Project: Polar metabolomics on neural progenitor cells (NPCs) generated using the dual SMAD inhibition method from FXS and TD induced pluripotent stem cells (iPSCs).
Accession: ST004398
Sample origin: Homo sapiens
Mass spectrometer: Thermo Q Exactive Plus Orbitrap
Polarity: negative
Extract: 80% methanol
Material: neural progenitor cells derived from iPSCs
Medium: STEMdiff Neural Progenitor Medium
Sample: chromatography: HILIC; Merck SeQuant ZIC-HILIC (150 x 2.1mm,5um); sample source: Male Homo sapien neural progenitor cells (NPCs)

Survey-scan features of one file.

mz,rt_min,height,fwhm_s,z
188.082,10.76,1.5e5,10,-
106.036,10.76,1.5e5,6,-
333.029,10.76,1.5e5,9,-
197.057,10.76,1.5e5,33,-
228.051,10.76,1.4e5,9,-
264.101,10.76,1.4e5,32,-
185.154,10.76,1.4e5,30,-
246.062,10.77,4.4e5,8,-
655.110,10.77,1.9e5,11,1
731.101,10.79,2.3e5,14,1
354.061,10.79,1.9e5,10,-
610.114,10.79,1.3e5,9,-
306.067,10.81,2.5e5,8,2
122.032,10.81,1.3e5,26,-
229.046,10.82,1.1e6,7,1
709.116,10.84,4.8e5,13,1
134.046,10.84,3.7e5,11,-
275.018,10.84,3.6e5,9,1
132.029,10.84,1.5e5,16,-
345.025,10.86,7.1e5,7,1
401.051,10.86,5.7e5,7,1
252.915,10.86,3.2e5,7,-
404.044,10.86,2.1e5,10,1
194.936,10.88,1.0e6,11,-
254.904,10.88,3.1e5,9,-
348.903,10.88,2.6e5,7,1
138.970,10.88,1.9e5,11,-
272.915,10.88,1.3e5,8,-
199.073,10.91,3.5e5,10,-
76.003,10.91,3.3e5,7,-
207.088,10.91,2.8e5,20,-
94.040,10.91,2.6e5,33,-
115.029,10.91,1.9e5,22,-
158.054,10.91,1.8e5,14,-
270.925,10.91,1.6e5,6,-
220.084,10.91,1.5e5,6,-
124.014,10.91,1.5e5,7,-
176.065,10.91,1.4e5,13,-
624.890,10.91,1.5e5,12,-
196.923,10.93,5.5e5,9,-
216.909,10.93,5.4e5,9,-
94.003,10.93,5.3e5,9,-
216.919,10.93,3.9e5,10,-
118.941,10.93,3.4e5,10,-
104.024,10.93,2.9e5,33,-
98.963,10.93,2.7e5,10,-
97.958,10.93,2.5e5,9,-
126.018,10.93,1.9e5,86,-
79.029,10.93,1.9e5,24,-
185.111,10.93,1.5e5,106,-
123.038,10.93,1.5e5,9,-
187.081,10.93,1.5e5,34,-
209.067,10.93,1.3e5,9,-
251.962,10.95,7.2e5,13,2
402.995,10.95,4.2e5,11,-
288.987,10.95,3.1e5,7,-
493.947,10.95,1.4e5,9,2
442.018,10.95,1.3e5,13,-
602.909,10.96,3.1e5,9,1
522.942,10.96,1.4e5,12,1
293.998,11.00,4.4e5,20,-
191.027,11.00,2.4e5,7,-
372.971,11.03,9.9e5,37,1
231.000,11.03,3.1e5,10,-
217.016,11.03,2.0e5,14,-
213.001,11.03,1.7e5,7,-
122.032,11.03,1.4e5,10,-
371.975,11.03,2.6e5,37,-
174.012,11.05,3.6e5,11,-
212.989,11.05,2.1e5,11,-
450.949,11.05,1.9e5,35,1
310.979,11.07,2.1e5,10,-
126.988,11.07,1.3e5,7,-
296.983,11.08,3.4e5,13,1
168.990,11.10,7.0e5,17,-
90.008,11.12,1.1e6,16,-
86.023,11.12,1.1e6,39,-
119.024,11.12,1.1e6,14,-
144.056,11.12,1.0e6,14,-
172.062,11.12,1.0e6,32,1
161.046,11.12,9.9e5,33,-
202.073,11.12,9.7e5,19,-
146.035,11.12,9.4e5,20,-
133.040,11.12,8.9e5,19,-
146.071,11.12,8.6e5,67,-
138.066,11.12,8.5e5,17,-
152.046,11.12,8.3e5,34,-
116.024,11.12,7.8e5,16,-
166.061,11.12,7.4e5,34,-
216.089,11.12,7.3e5,14,-
214.073,11.12,7.1e5,19,-
188.057,11.12,7.1e5,14,-
201.078,11.12,7.0e5,66,-
138.030,11.12,6.9e5,20,-
191.057,11.12,6.9e5,14,-
108.055,11.12,6.5e5,67,-
120.019,11.12,6.2e5,30,-
174.066,11.12,6.0e5,14,-
178.061,11.12,6.0e5,30,-
117.020,11.12,5.8e5,6,-
158.046,11.12,5.6e5,14,-
213.089,11.12,5.3e5,17,-
210.078,11.12,5.3e5,14,-
160.062,11.12,5.2e5,19,-
151.050,11.12,5.2e5,34,-
205.073,11.12,5.2e5,19,-
135.030,11.12,4.9e5,20,-
133.059,11.12,4.9e5,19,-
176.046,11.12,4.8e5,16,-
146.054,11.12,4.8e5,23,-
174.078,11.12,4.7e5,24,-
204.089,11.12,4.6e5,16,-
147.030,11.12,4.5e5,14,-
191.093,11.12,4.4e5,19,-
132.019,11.12,4.3e5,19,-
98.035,11.12,4.3e5,33,-
162.078,11.12,4.3e5,33,-
183.067,11.12,4.2e5,62,-
159.030,11.12,4.2e5,16,-
177.041,11.12,4.1e5,20,-
203.057,11.12,4.0e5,19,-
156.056,11.12,3.9e5,14,-
203.093,11.12,3.9e5,67,-
232.084,11.12,3.8e5,16,-
255.100,11.12,3.8e5,6,-
135.019,11.12,3.7e5,34,-
199.062,11.12,3.7e5,20,-
176.057,11.12,3.7e5,14,-
172.051,11.12,3.6e5,13,-
89.013,11.12,3.5e5,20,-
151.061,11.12,3.5e5,20,-
217.073,11.12,3.5e5,14,-
123.030,11.12,3.4e5,17,-
230.068,11.12,3.3e5,7,-
218.068,11.12,3.3e5,14,-
176.082,11.12,3.3e5,19,-
158.035,11.12,3.3e5,14,-
180.077,11.12,3.2e5,32,-
189.041,11.12,3.2e5,14,-
211.073,11.12,3.2e5,19,-
84.019,11.12,3.0e5,33,-
185.046,11.12,3.0e5,17,-
169.051,11.12,3.0e5,14,-
118.004,11.12,3.0e5,14,-
143.035,11.12,3.0e5,14,-
149.035,11.12,3.0e5,20,-
126.030,11.12,2.8e5,52,-
259.023,11.12,2.8e5,11,-
182.056,11.12,2.7e5,6,-
242.105,11.12,2.7e5,7,-
174.041,11.12,2.7e5,14,-
218.104,11.12,2.7e5,16,-
141.030,11.12,2.7e5,56,-
149.054,11.12,2.6e5,34,-
148.062,11.12,2.6e5,19,-
168.041,11.12,2.6e5,33,-
262.057,11.12,2.4e5,13,1
215.093,11.12,2.3e5,17,-
215.068,11.12,2.3e5,16,-
201.089,11.12,2.2e5,22,-
194.056,11.12,2.2e5,16,-
115.029,11.12,2.2e5,14,-
180.041,11.12,2.1e5,19,-
149.082,11.12,2.1e5,17,-
109.003,11.12,2.0e5,10,-
220.084,11.12,2.0e5,4,-
144.019,11.12,2.0e5,7,-
106.048,11.12,2.0e5,27,-
119.035,11.12,1.9e5,20,-
192.077,11.12,1.9e5,14,-
294.112,11.12,1.9e5,4,-
84.027,11.12,1.9e5,26,-
234.099,11.12,1.9e5,7,-
146.046,11.12,1.8e5,4,-
285.111,11.12,1.8e5,4,-
229.073,11.12,1.8e5,7,-
139.014,11.12,1.8e5,40,-
181.072,11.12,1.8e5,20,-
158.054,11.12,1.7e5,17,-
121.059,11.12,1.7e5,19,-
197.083,11.12,1.7e5,16,-
231.100,11.12,1.7e5,15,-
165.030,11.12,1.7e5,4,-
108.032,11.12,1.7e5,22,-
168.077,11.12,1.7e5,23,-
124.014,11.12,1.6e5,23,-
209.068,11.12,1.6e5,22,-
99.055,11.12,1.6e5,32,-
72.992,11.12,1.6e5,14,-
186.042,11.12,1.6e5,6,-
167.045,11.12,1.6e5,17,-
178.073,11.12,1.6e5,26,-
191.032,11.12,1.6e5,12,-
240.100,11.12,1.6e5,5,-
137.071,11.12,1.6e5,36,-
156.041,11.12,1.5e5,53,-
296.127,11.12,1.5e5,6,-
163.050,11.12,1.5e5,14,-
199.097,11.12,1.4e5,96,-
216.052,11.12,1.4e5,7,-
